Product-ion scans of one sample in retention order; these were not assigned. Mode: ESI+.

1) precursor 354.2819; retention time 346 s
147.0829|0.05
159.0670|0.08
169.0750|0.07
172.0759|0.29
173.0765|0.09
183.0693|0.07
184.0711|0.14
186.0942|0.11
204.2606|0.06
212.1140|0.04
213.1085|0.05
238.1246|0.05
270.2611|0.06
282.1991|0.06
324.3186|0.06
352.2797|0.05
354.2820|1.00

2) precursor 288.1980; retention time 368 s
130.0665|0.07
133.0491|0.04
146.0564|0.04
147.0655|0.16
148.0707|0.05
162.0549|0.07
173.0762|0.05
174.0547|0.06
175.0666|0.19
176.0662|0.16
186.0574|0.48
187.0587|0.08
188.0689|0.12
202.0873|0.04
228.1303|0.04
269.0779|0.04
286.1761|0.38
288.1964|1.00

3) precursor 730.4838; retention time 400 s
158.0879|0.14
184.0690|0.15
228.1308|0.08
271.1527|0.09
300.1979|0.11
368.9995|0.08
377.2360|0.09
393.3115|0.10
467.2975|0.11
485.3247|0.11
509.3389|0.11
509.9925|0.13
646.3052|0.15
685.4374|0.45
686.4395|1.00
687.4406|0.50
727.4769|0.12
730.4752|0.30

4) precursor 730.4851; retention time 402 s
177.1077|0.07
219.1709|0.07
243.1273|0.06
245.1290|0.09
340.1875|0.11
361.3622|0.06
685.4279|0.42
686.4395|1.00
687.4466|0.45
688.4708|0.05
694.9219|0.10
728.4919|0.06
730.4868|0.13

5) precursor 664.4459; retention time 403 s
133.0857|0.12
144.0756|0.15
155.1043|0.13
166.0862|0.12
177.1158|0.19
188.0961|0.13
259.1854|0.13
289.1467|0.11
383.1409|0.36
439.2054|0.95
440.2047|0.17
495.2661|1.00
496.2637|0.17
551.3223|0.70
552.3411|0.30
553.3364|0.14
607.3954|0.16
608.3847|0.22

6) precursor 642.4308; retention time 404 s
89.0654|0.05
133.0901|0.07
144.0833|0.05
166.0959|0.06
177.1105|0.07
188.1048|0.07
193.1383|0.06
250.1938|0.05
260.2023|0.06
261.1078|0.05
288.0314|0.04
288.2046|0.06
309.1862|0.04
333.1931|0.05
380.2365|0.05
427.0464|0.08
501.3195|0.06
642.4221|1.00

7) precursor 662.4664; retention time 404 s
71.0830|0.13
89.0594|0.13
166.0877|0.13
239.1479|0.12
335.1905|0.15
363.1690|0.20
376.2079|0.16
383.1282|0.29
384.1476|0.18
400.2675|0.16
419.2322|0.12
439.2004|0.68
495.2605|1.00
496.2613|0.15
551.3236|0.42
552.3302|0.15
555.4074|0.24
607.3846|0.15

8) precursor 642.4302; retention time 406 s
89.0594|0.05
117.0974|0.06
133.0857|0.04
144.0757|0.06
166.0909|0.06
177.1074|0.05
180.1400|0.04
188.0961|0.09
219.1799|0.04
221.1755|0.04
232.1233|0.04
255.2296|0.04
347.1583|0.05
427.2968|0.04
480.4350|0.04
507.5181|0.05
548.8777|0.04
642.4221|1.00

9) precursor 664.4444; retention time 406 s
133.0931|0.08
144.0786|0.10
166.0960|0.09
327.0771|0.09
378.2154|0.07
383.1431|0.18
439.1998|0.21
495.2626|0.56
496.2654|0.25
551.3227|0.33
552.3304|0.10
607.3998|0.17
608.4051|0.09
609.4544|0.07
620.4238|0.08
626.2870|0.09
635.7172|0.09
664.4388|1.00

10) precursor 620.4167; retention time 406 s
71.0831|0.07
89.0629|0.05
144.0680|0.05
173.1180|0.05
227.1300|0.05
291.1989|0.08
313.1891|0.05
335.3024|0.05
337.1255|0.05
352.3076|0.05
404.2562|0.05
409.1406|0.06
412.1371|0.05
483.2332|0.06
558.0093|0.08
581.4677|0.05
600.4789|0.05
620.4095|1.00

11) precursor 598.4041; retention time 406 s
133.0857|0.08
155.1044|0.10
177.1127|0.15
273.1391|0.07
285.8506|0.08
289.1618|0.07
314.2157|0.07
315.2114|0.07
325.1333|0.07
341.2222|0.09
377.0987|0.12
396.3878|0.09
419.2324|0.09
420.2902|0.08
439.2369|0.10
537.3956|0.10
596.2884|0.29
598.3981|1.00

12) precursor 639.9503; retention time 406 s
89.0586|0.70
97.0943|0.45
144.0833|0.39
166.0920|0.45
177.1074|1.00
221.1471|0.27
245.1485|0.31
256.2387|0.29
286.1832|0.30
288.1938|0.38
341.2340|0.27
376.3193|0.45
377.1977|0.47
421.2271|0.37
437.1555|0.29
553.3517|0.28
559.3803|0.34
598.3819|0.33

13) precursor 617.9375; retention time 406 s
89.0566|0.31
98.1017|0.27
144.0757|0.29
166.0878|1.00
177.1074|0.50
184.1225|0.21
266.1582|0.24
283.1736|0.23
288.2047|0.24
289.1685|0.23
298.2125|0.24
332.0424|0.24
421.2380|0.21
483.3734|0.29
496.2805|0.22
520.5671|0.29
529.3437|0.22
577.8767|0.39

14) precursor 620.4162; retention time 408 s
99.1080|0.02
133.0901|0.05
144.0756|0.10
166.0878|0.06
177.1100|0.05
286.1955|0.03
292.2112|0.03
377.2100|0.04
419.2125|0.03
421.2531|0.02
427.3100|0.03
469.3388|0.03
471.3279|0.02
543.3814|0.03
544.6302|0.03
571.4289|0.02
579.3369|0.03
620.4099|1.00

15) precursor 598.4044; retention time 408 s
87.0440|0.03
144.0756|0.04
166.1021|0.08
175.0944|0.03
177.1106|0.06
198.2203|0.03
211.0751|0.03
260.1715|0.08
352.1042|0.03
357.2176|0.04
419.2193|0.05
421.2247|0.03
497.2847|0.03
513.3790|0.03
563.3369|0.03
581.3754|0.03
596.2830|0.07
598.3984|1.00

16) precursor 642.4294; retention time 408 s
89.0534|0.08
161.1149|0.08
166.0960|0.08
188.1224|0.14
202.0978|0.10
221.1470|0.11
261.1182|0.09
289.1572|0.12
311.2938|0.15
333.1815|0.13
365.0908|0.07
375.2567|0.08
469.3650|0.08
471.3417|0.09
481.2456|0.07
598.4189|0.08
639.2899|0.14
642.4284|1.00

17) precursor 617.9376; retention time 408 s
73.0633|0.35
83.0474|0.41
89.0576|0.74
144.0756|1.00
166.0878|0.47
172.0797|0.47
177.1110|0.64
288.1830|0.91
289.1685|0.45
303.1306|0.43
309.2087|0.35
375.1949|0.36
403.2828|0.38
421.2184|0.51
431.1262|0.49
538.6522|0.35
613.3275|0.46
615.4874|0.46

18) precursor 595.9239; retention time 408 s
135.1006|0.58
139.1458|0.40
144.0788|0.70
166.0849|1.00
168.1063|0.72
174.0585|0.70
177.1109|0.56
188.1136|0.42
266.1582|0.54
290.1628|0.40
300.0755|0.48
399.2864|0.56
408.3288|0.64
413.3025|0.54
421.2445|0.54
422.2393|0.54
428.2987|0.42
545.3593|0.46

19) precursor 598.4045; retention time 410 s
83.0882|0.03
133.0858|0.03
142.0935|0.03
177.1075|0.04
289.1579|0.03
359.9940|0.02
399.6944|0.02
441.2215|0.02
471.3282|0.02
481.2740|0.02
485.3516|0.04
497.2817|0.02
514.3908|0.02
572.4506|0.02
595.5218|0.01
596.2914|0.21
598.3983|1.00

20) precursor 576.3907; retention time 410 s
89.0595|0.03
116.0240|0.03
124.0819|0.04
133.0932|0.03
189.1643|0.03
259.1652|0.03
260.1465|0.03
261.1082|0.03
287.1454|0.05
289.1579|0.03
299.0608|0.04
314.2053|0.03
333.1935|0.06
372.2503|0.03
399.2867|0.04
421.2748|0.03
445.2113|0.07
576.3842|1.00

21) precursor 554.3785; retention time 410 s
83.0882|0.18
89.0595|0.14
102.0676|0.17
177.1224|0.22
219.1141|0.14
239.1253|0.14
240.1250|0.10
268.1795|0.10
273.1709|0.14
295.1497|0.17
313.2682|0.15
333.2015|0.15
463.2543|0.10
499.3526|0.11
516.4022|0.17
550.6266|0.11
551.3926|1.00
552.3986|0.37

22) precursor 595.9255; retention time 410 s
89.0595|0.63
135.1007|1.00
166.0961|0.61
177.1075|0.43
221.1472|0.48
261.1184|0.48
272.1816|0.43
287.1886|0.55
311.0610|0.48
327.1133|0.43
333.1863|0.45
347.1704|0.45
421.2449|0.55
483.3877|0.45
547.0132|0.46
586.3658|0.77
593.3472|0.46
594.3724|0.45

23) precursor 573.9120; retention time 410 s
82.0515|0.76
83.0824|1.00
89.0595|0.64
90.0668|0.74
98.1081|0.71
133.0858|0.57
237.0730|0.71
261.1288|0.55
272.0975|0.71
317.1383|0.57
333.1842|0.74
377.2227|0.93
389.1405|0.83
445.1958|0.60
528.4207|0.62
553.3371|0.69
571.3227|0.60
571.5125|0.74

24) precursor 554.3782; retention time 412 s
111.0465|0.06
133.0787|0.04
134.0917|0.04
144.0715|0.06
177.1163|0.03
270.1772|0.04
272.2030|0.03
288.1945|0.03
295.1569|0.04
300.0651|0.02
300.1976|0.03
318.3203|0.03
371.1695|0.03
450.2328|0.03
551.3926|0.17
551.5191|0.03
552.3883|0.04
554.3737|1.00

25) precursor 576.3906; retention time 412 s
89.0596|0.05
133.0860|0.06
155.1047|0.05
172.0717|0.05
188.1053|0.04
216.9122|0.05
239.1387|0.04
242.9783|0.04
273.2029|0.04
276.1925|0.04
287.1458|0.04
377.2232|0.04
378.2762|0.04
431.2330|0.04
569.3197|0.05
573.5049|0.05
574.1849|0.04
576.3876|1.00

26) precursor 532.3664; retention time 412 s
144.0760|0.78
175.0610|0.62
194.0256|1.00
202.1073|0.78
205.0903|0.70
265.1718|0.70
279.1557|0.57
289.0174|0.59
295.1501|0.57
371.3046|0.65
378.2018|0.54
384.2625|0.68
457.3525|0.78
479.7517|0.59
501.3493|0.51
515.3316|0.54
529.4235|0.51
530.4924|0.68

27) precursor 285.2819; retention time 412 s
116.0517|0.04
146.0675|0.07
147.0781|0.07
149.0839|0.04
172.0848|0.04
174.0552|0.05
175.0632|0.30
176.0706|0.05
185.0755|0.05
186.0556|1.00
187.0640|0.07
188.0656|0.06
188.2102|0.04
198.1041|0.05
200.0763|0.11
201.0786|0.07
202.0857|0.09
260.1794|0.05

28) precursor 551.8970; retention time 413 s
144.0744|0.85
177.1587|0.71
188.0965|1.00
229.1522|0.76
234.9485|0.78
270.1877|0.90
272.2030|0.73
286.1791|0.68
331.1726|0.61
332.1213|0.56
347.1709|0.73
353.2421|0.76
379.1693|0.63
384.2875|0.63
455.3422|0.78
508.3954|0.68
509.3678|0.66
513.4235|0.71

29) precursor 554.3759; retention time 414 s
136.1179|0.13
201.0758|0.15
201.1572|0.09
210.0122|0.10
239.1488|0.10
270.1806|0.12
272.1612|0.10
274.1944|0.09
340.3091|0.11
342.2838|0.11
348.1457|0.09
457.3206|0.09
482.2544|0.13
510.8420|0.09
525.2618|0.11
550.6130|0.14
551.6274|0.16
554.3710|1.00

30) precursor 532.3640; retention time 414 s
144.0761|0.05
147.1216|0.04
159.0590|0.04
195.0926|0.06
221.1478|0.07
258.1510|0.04
270.1880|0.05
275.1557|0.05
305.1992|0.04
315.2237|0.04
340.2938|0.05
387.2924|0.04
432.3990|0.04
491.4237|0.04
493.3613|0.04
529.4285|0.05
530.3830|0.07
532.3641|1.00

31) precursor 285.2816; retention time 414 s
146.0644|0.15
158.0638|0.10
162.0553|0.10
174.0546|0.06
175.0645|0.74
176.0788|0.09
177.0655|0.07
185.0757|0.07
186.0541|1.00
187.0472|0.09
188.0693|0.26
190.0775|0.06
200.0737|0.12
201.0730|0.13
202.0872|0.18
214.0947|0.07
263.7106|0.07
270.1565|0.07

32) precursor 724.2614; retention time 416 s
241.1926|0.08
349.0605|0.05
399.0801|0.05
415.1102|0.08
416.1121|0.07
627.1661|0.05
629.1725|0.05
667.2005|0.20
668.2023|0.06
669.1974|0.04
670.2126|0.05
683.2348|1.00
684.2348|0.36
685.2285|0.54
685.4299|0.11
686.2350|0.13
721.3582|0.07
722.3455|0.07

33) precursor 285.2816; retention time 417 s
78.0434|0.06
115.0516|0.05
131.0719|0.07
146.0599|0.13
147.0630|0.07
159.0672|0.06
172.0733|0.08
174.0536|0.09
175.0624|0.43
176.0748|0.04
186.0554|1.00
187.0488|0.12
188.0692|0.31
189.0778|0.09
200.0741|0.06
201.0760|0.07
202.0962|0.09
240.1357|0.06

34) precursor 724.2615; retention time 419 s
135.0865|0.05
241.2038|0.08
279.1186|0.05
333.0356|0.05
359.0492|0.11
381.0645|0.05
383.0651|0.04
399.0780|0.07
413.2657|0.06
415.1059|0.11
549.2090|0.05
667.2144|0.15
669.1923|0.04
683.2339|1.00
684.2386|0.29
685.2306|0.48
685.4309|0.05
686.2312|0.08

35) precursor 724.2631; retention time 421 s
331.0454|0.04
333.0342|0.03
359.0433|0.03
399.0867|0.04
415.1130|0.04
627.1711|0.03
667.2061|0.10
668.2037|0.06
669.2115|0.08
683.2322|1.00
684.2379|0.19
685.2344|0.30
685.4227|0.05
686.2495|0.09
687.2306|0.04

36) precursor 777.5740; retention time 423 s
170.0044|0.07
219.1750|0.09
220.1792|0.09
260.1823|0.07
286.2123|0.07
288.2052|0.07
313.2235|0.09
371.1080|0.05
386.3769|0.05
398.2181|0.05
399.3764|0.07
404.3467|0.06
416.2240|0.06
437.7696|0.05
441.3108|0.08
691.4484|0.05
774.5785|0.10
777.5726|1.00

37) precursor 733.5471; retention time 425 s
175.1282|0.07
221.1851|0.12
223.1802|0.07
246.1476|0.06
261.2626|0.06
269.9777|0.06
314.2165|0.06
353.3134|0.07
393.2977|0.07
399.2484|0.06
400.4464|0.06
464.2424|0.09
591.5319|0.10
592.5332|0.09
626.9095|0.10
733.5375|1.00

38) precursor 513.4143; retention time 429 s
211.1311|0.04
231.0762|0.04
233.0764|0.04
258.1432|0.08
260.1618|0.10
274.1729|0.03
277.1678|0.03
284.1725|0.04
286.1745|0.08
323.6530|0.04
326.1806|0.04
335.1396|0.03
365.8104|0.03
413.3681|0.03
469.2002|0.04
511.2592|0.06
511.4952|0.06
513.4081|1.00

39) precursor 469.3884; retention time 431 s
97.1007|0.05
116.0516|0.03
172.1177|0.10
260.1719|0.03
268.0440|0.03
275.1869|0.04
286.0418|0.05
290.1778|0.03
311.2749|0.05
312.0738|0.04
367.3356|0.05
408.2392|0.03
427.2906|0.04
465.3284|0.03
466.4251|0.05
466.5391|0.04
467.3655|0.03
469.3882|1.00

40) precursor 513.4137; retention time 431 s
46.9033|0.05
162.0550|0.05
186.1173|0.06
203.1778|0.06
211.0878|0.07
212.1509|0.05
224.1050|0.07
231.1826|0.06
251.1530|0.05
255.1180|0.05
258.1436|0.11
259.1449|0.08
269.0258|0.07
283.2813|0.07
345.7351|0.05
373.8017|0.05
510.5099|0.05
513.4063|1.00

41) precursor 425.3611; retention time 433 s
147.1139|0.08
148.0741|0.06
163.1444|0.08
274.1417|0.06
289.0069|0.04
290.0155|0.06
377.2361|0.04
391.2633|0.05
392.2630|0.06
407.3004|0.08
408.3688|0.05
422.1884|0.05
423.2236|0.05
423.3270|0.64
425.3594|1.00

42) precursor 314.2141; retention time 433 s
102.0872|0.09
128.0466|0.08
146.0604|0.18
147.0675|0.11
172.0736|0.20
174.0848|0.11
175.0642|0.17
176.0644|0.09
186.0870|0.13
188.0714|0.25
202.0803|0.10
203.1028|0.10
212.0739|0.08
213.1086|0.11
216.1340|0.08
296.3343|0.09
312.3245|0.25
314.2158|1.00

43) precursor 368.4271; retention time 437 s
95.0636|0.08
160.0805|0.10
258.1493|0.08
268.2619|0.07
283.2585|0.09
284.2927|0.73
285.2905|0.10
286.3024|0.07
324.3229|0.04
366.3669|0.26
368.4218|1.00

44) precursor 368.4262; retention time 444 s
284.3244|0.10
285.2961|0.09
366.3735|0.14
368.4241|1.00

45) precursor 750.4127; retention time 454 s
153.0705|0.04
411.3467|0.03
487.1625|0.07
581.2503|0.03
693.3424|0.10
694.3359|0.05
695.3303|0.04
709.3735|1.00
710.3752|0.33
711.3732|0.39
712.3766|0.17

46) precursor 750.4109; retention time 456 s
391.0871|0.03
631.4249|0.03
653.3285|0.04
693.3436|0.15
694.3469|0.03
695.3451|0.06
709.3759|1.00
710.3789|0.34
711.3689|0.60
712.3738|0.17

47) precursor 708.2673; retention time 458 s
299.0163|0.08
315.0525|0.08
317.0407|0.06
333.0768|0.05
337.1593|0.05
343.0280|0.07
383.0823|0.10
399.0937|0.08
433.1113|0.07
435.1045|0.06
464.0496|0.09
631.0308|0.05
651.2012|0.30
653.2028|0.09
667.2333|1.00
668.2386|0.27
669.2312|0.46
670.2305|0.16

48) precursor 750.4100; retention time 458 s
255.2388|0.03
261.1584|0.04
441.2814|0.06
667.2413|0.09
693.3416|0.11
694.3407|0.09
696.3480|0.05
709.3760|1.00
710.3782|0.33
711.3707|0.51
712.3762|0.22
728.9626|0.04

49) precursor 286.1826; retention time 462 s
133.0496|0.12
146.0606|0.14
147.0707|0.14
168.0740|0.14
169.0422|0.11
171.0952|0.11
172.0721|0.11
174.0531|0.19
175.0664|0.94
184.0665|0.16
186.0586|0.66
188.0724|0.30
189.0734|0.12
201.0851|0.10
202.0806|0.34
204.1061|0.14
238.0267|0.13
286.1859|1.00

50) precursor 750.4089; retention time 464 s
209.1363|0.06
331.1391|0.04
487.1814|0.03
624.1075|0.04
654.3856|0.05
693.3553|0.13
694.3496|0.07
695.3601|0.11
709.3872|1.00
710.3896|0.45
711.3820|0.42
712.3931|0.15

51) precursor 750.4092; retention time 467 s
158.9632|0.07
287.1904|0.12
315.0438|0.08
439.1865|0.06
441.2861|0.07
521.2252|0.06
617.5331|0.11
647.2315|0.08
653.3031|0.04
693.3536|0.21
695.3481|0.13
696.3452|0.05
709.3863|1.00
710.3945|0.61
711.3838|0.62
712.3904|0.12
747.5176|0.09

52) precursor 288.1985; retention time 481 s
102.0468|0.13
119.0766|0.08
146.0512|0.14
147.0680|0.12
155.0704|0.11
159.0672|0.19
160.9913|0.13
174.0560|0.11
175.0601|0.79
184.0680|0.11
186.0507|0.65
187.0634|0.34
188.0624|0.28
189.0738|0.09
200.0614|0.13
202.0827|0.09
269.2726|0.09
286.1753|1.00

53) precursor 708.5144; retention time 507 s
251.0438|0.05
260.1637|0.09
372.9055|0.06
383.1483|0.11
384.1403|0.05
439.2059|0.58
495.2679|1.00
496.2638|0.29
538.3909|0.09
551.3303|0.26
552.3289|0.09
607.3942|0.41
608.3963|0.32
609.4044|0.05
663.4728|0.23
664.4649|0.11
665.4771|0.07
666.4758|0.05

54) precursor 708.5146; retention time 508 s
383.1448|0.15
384.1391|0.08
439.2122|0.35
440.2019|0.16
487.1532|0.07
495.2683|1.00
496.2662|0.43
551.3234|0.93
552.3240|0.31
607.3929|0.68
608.3973|0.33
609.3840|0.09
663.4539|0.35
664.4494|0.27
665.4592|0.09
666.4407|0.07
687.4733|0.07
704.6028|0.09

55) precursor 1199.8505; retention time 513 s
537.3956|1.00
538.3979|0.24
539.3947|0.06
685.4349|0.16
686.4401|0.06

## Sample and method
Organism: Pseudomonas aeruginosa
Instrument: microTOF LC
Extract: ethyl acetate/methanol
Genotype: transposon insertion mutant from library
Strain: PA14
Study: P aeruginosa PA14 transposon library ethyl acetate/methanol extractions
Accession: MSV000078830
